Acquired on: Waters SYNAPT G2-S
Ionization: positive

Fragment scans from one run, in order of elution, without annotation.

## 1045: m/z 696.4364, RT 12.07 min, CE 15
strong (>30%): 89.0608 461.4377 500.3170 511.3224 516.1113 543.9952 546.3290 561.3530 570.9540 606.8751 638.4070 663.6210 667.2476 674.3444 677.2590 686.1666 689.8663 694.8478

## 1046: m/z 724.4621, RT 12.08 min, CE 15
strong (>30%): 172.1087 492.5614 533.8180 537.9899 587.5371 621.3746 665.4095 710.3116 724.4657
medium (5-30%): 213.1098 531.5702 561.3584 636.1378 662.4058 681.7559 691.6505 706.6120 712.1086

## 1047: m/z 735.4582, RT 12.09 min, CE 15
strong (>30%): 526.7238 536.5298 573.3470 592.3649 603.8794 669.7375 671.8178 676.6417 683.1184 696.1357 704.9419 708.9554 715.4665 723.4426 723.7780 724.4594 725.9489 735.4494

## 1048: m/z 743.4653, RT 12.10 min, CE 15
strong (>30%): 151.1961 251.1690 484.3017 494.1085 654.5823 656.3689 659.7640 674.2366 703.9559 709.0527 711.9446 717.1252 723.9262 726.5878 727.8817 734.9747 743.4635 743.4764

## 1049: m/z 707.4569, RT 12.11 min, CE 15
strong (>30%): 89.0592 501.0042 517.9671 522.7289 532.6766 561.5898 600.5727 615.7718 654.6376 654.6625 655.5488 656.0980 671.7172 686.2236 688.7125 691.6234 694.4410 705.7057

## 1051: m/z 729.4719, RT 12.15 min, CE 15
strong (>30%): 85.0657 399.0839 412.0533 442.8790 486.7064 581.7194 636.3913 689.4377 695.3422 710.4415 716.4460 717.9628 720.3010 720.4418 720.6614 723.4557 723.9060 726.0979

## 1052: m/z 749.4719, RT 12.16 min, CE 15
strong (>30%): 337.6953 487.3235 560.6309 578.1733 641.3855 651.4199 651.5684 675.6906 679.4163 711.7856 718.2416 721.4532 721.6071 722.4521 730.4434 735.0398 738.4492 742.3162

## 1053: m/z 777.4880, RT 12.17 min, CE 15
strong (>30%): 67.0663 89.0620 367.7162 511.3222 560.8660 571.3653 598.0302 635.3908 638.6434 653.0684 654.5372 661.5395 674.7542 684.3955 722.4670 729.8347 750.3084 768.4632

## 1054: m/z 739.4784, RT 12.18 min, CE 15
strong (>30%): 445.5351 447.0211 453.3343 499.9080 558.3362 568.1866 593.7034 594.2947 632.6456 639.1624 656.2025 668.0367 698.7844 699.1196 709.4416 728.4662 729.2680 739.4791

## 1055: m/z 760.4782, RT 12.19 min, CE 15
strong (>30%): 401.9905 649.4089 654.2019 708.7629 740.4449 744.0502 746.6516 750.3075 760.4790
medium (5-30%): 215.1269 446.0645 470.2981 474.6970 498.0609 535.3077 581.9561 714.9569 744.4747

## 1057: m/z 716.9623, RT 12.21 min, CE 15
strong (>30%): 89.0593 319.1717 445.9468 446.2619 499.9012 572.3416 572.3528 625.1392 632.3785 661.1708 671.4279 676.1315 680.0298 700.4957 703.5407 707.4417 709.0106 711.3307

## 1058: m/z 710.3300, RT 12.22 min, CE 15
strong (>30%): 133.0871 391.9868 417.7659 421.7513 449.7592 495.8102 541.8229 545.3923 559.4321 563.7453 586.5337 636.0591 644.1993 670.4332 682.1021 682.4135 683.6402 689.4223
